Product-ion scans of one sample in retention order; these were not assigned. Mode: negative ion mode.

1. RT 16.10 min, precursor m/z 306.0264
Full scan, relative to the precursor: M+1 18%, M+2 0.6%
59.0133 999
141.0171 382
142.0204 355
60.0167 331

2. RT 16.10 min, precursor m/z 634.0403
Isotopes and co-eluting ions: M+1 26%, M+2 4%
141.0170 999
142.0203 327
59.0133 236

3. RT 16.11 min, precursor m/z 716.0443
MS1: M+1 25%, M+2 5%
141.0170 999
142.0203 288
59.0133 166
223.0200 50

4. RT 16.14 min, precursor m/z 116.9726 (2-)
59.0133 999
73.0291 141
116.9726 136

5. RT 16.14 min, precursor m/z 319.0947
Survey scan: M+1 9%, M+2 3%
237.0916 999

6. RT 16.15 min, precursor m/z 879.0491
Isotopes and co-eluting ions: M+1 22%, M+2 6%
141.0171 999
223.0202 116

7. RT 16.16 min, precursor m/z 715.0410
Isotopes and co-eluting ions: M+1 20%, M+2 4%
141.0171 999
59.0133 141
223.0202 57

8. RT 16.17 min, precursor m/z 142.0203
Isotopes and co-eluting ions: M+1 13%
59.0133 999
60.0167 968

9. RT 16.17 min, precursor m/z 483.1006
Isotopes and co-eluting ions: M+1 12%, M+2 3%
237.0916 999

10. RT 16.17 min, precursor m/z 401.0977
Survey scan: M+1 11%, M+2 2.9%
237.0916 999

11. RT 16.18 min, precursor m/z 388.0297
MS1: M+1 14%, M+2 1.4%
141.0171 999
59.0133 841
142.0204 640
60.0167 191

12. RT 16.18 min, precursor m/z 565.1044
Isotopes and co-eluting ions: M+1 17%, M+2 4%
237.0916 999
141.0171 72
319.0948 47
59.0133 41

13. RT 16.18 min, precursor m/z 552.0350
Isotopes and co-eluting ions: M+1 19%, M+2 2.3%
141.0171 999
142.0204 398
59.0133 290
60.0166 46

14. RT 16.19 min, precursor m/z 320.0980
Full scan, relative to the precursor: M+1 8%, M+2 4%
238.0949 999
237.0917 243

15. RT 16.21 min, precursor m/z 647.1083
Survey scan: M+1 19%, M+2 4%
237.0916 999
141.0171 141
319.0948 84
59.0133 57

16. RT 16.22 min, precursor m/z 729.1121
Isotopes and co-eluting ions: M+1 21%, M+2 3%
237.0916 999
141.0171 242
319.0948 176
59.0133 61

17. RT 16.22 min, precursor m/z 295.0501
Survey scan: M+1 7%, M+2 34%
237.0916 999

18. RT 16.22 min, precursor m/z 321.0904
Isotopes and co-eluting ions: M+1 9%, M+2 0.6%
239.0869 999
237.0916 103
238.0954 45

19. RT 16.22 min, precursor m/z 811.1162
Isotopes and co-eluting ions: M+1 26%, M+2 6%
237.0916 999
141.0171 332
319.0949 243
59.0133 65

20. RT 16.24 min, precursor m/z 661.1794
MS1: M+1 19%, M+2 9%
237.0916 999

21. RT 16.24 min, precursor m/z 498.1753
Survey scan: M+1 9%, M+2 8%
237.0916 999
238.0949 848

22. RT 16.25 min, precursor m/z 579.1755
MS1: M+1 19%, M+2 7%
237.0916 999

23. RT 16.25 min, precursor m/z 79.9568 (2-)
79.9571 999
91.6323 340
82.2267 31
68.3093 31
90.3688 30
71.5025 28
50.2876 27
98.0321 27
57.1547 26
58.4655 24

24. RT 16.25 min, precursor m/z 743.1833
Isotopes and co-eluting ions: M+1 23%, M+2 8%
237.0916 999

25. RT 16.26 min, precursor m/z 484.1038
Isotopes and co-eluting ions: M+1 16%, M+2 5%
238.0950 999
237.0917 764

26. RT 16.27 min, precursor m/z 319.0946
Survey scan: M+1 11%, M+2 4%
237.0916 999

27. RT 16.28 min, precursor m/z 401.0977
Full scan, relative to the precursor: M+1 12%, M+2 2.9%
237.0916 999

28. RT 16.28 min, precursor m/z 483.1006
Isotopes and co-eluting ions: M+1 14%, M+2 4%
237.0916 999

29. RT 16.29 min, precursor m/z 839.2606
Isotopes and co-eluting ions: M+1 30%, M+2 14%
237.0915 999

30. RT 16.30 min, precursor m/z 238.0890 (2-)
79.9571 999
106.9809 104
80.9564 91
80.9649 60

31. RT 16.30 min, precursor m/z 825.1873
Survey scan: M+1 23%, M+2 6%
237.0915 999
319.0948 48
497.1722 48

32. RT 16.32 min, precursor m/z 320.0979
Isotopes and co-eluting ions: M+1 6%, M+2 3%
238.0951 999
237.0916 243

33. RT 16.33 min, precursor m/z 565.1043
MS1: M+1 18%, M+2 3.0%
237.0916 999
141.0171 79
319.0948 46
59.0133 40

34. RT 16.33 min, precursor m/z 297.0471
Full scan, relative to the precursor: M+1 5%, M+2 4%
237.0916 999
239.0868 119

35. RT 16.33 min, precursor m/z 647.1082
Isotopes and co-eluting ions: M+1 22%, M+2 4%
237.0916 999
141.0171 144
319.0948 81
59.0133 51

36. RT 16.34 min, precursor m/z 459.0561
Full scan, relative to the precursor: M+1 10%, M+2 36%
237.0916 999
295.0504 154
116.9726 61

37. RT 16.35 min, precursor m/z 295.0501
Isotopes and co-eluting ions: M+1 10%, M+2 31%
237.0917 999

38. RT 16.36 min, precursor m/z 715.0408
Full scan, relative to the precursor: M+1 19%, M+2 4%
141.0171 999
59.0133 140
223.0201 62

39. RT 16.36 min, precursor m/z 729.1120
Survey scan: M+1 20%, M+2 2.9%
237.0916 999
141.0171 258
319.0948 174
59.0133 67

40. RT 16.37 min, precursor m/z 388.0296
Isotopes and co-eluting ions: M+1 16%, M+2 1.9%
141.0171 999
59.0133 838
142.0204 652
60.0166 204

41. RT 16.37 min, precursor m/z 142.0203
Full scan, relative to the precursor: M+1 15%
59.0133 999
60.0167 962

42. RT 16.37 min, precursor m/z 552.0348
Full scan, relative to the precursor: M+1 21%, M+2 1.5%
141.0171 999
142.0204 380
59.0133 273
60.0166 43

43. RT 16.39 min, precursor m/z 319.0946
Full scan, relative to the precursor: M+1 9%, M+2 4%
237.0916 999

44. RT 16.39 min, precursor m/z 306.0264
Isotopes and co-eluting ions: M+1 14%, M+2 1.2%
59.0133 999
141.0171 373
142.0204 360
60.0167 342

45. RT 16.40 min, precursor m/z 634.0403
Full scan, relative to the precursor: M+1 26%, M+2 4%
141.0171 999
142.0204 332
59.0133 239

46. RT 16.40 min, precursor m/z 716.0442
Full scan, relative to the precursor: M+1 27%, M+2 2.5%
141.0171 999
142.0204 275
59.0133 164
223.0201 52

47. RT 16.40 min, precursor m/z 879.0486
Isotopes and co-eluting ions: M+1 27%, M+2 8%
141.0170 999
223.0201 120

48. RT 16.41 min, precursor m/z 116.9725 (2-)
59.0133 999
73.0292 170
116.9725 112
91.6315 100

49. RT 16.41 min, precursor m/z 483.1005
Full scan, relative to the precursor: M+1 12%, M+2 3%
237.0915 999

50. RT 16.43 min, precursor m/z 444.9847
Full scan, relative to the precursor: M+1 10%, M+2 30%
116.9726 999
141.0171 133
59.0133 69

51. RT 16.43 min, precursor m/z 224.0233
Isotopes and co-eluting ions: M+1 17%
59.0133 999
60.0167 473
142.0204 234
141.0171 117

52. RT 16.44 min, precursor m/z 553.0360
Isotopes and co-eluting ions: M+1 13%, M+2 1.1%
141.0171 999
59.0133 302
143.0212 301
142.0204 187
61.0176 42

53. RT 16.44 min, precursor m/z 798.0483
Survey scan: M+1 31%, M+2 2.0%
141.0171 999
142.0204 242
59.0133 138
223.0202 74

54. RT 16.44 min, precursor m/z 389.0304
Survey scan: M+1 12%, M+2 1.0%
141.0171 999
59.0133 919
143.0212 554
142.0204 221
61.0176 201
60.0167 87

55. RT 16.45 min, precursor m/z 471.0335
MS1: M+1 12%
141.0171 999
59.0133 545
143.0212 408
142.0204 201
61.0176 85
60.0166 52

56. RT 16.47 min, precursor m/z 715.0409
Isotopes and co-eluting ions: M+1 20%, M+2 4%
141.0171 999
59.0133 140
223.0202 57

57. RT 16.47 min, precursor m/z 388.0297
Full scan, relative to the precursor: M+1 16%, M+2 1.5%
141.0171 999
59.0133 815
142.0204 667
60.0167 197

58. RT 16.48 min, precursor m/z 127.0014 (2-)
59.0133 999

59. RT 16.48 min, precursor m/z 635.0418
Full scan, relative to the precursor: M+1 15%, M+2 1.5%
141.0171 999
143.0212 251
59.0133 237
142.0204 191

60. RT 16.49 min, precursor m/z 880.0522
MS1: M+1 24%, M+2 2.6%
141.0171 999
142.0204 208
223.0202 109

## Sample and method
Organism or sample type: Mus musculus
Instrument: Thermo Exactive Plus Orbitrap
Study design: Mouse bone marrow-derived macrophages were stimulated with LPS, cystine starvation, or both to study a lytic cell death driven by innate immune signaling and metabolic disruption. Polar metabolites were profiled by untargeted HILIC LC-MS in positive and negative modes.
Sample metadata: treatment: medium control (no LPS, complete medium); genotype: wild type; material: bone marrow-derived macrophages; method: HILIC, negative mode; time: 9 h
Project: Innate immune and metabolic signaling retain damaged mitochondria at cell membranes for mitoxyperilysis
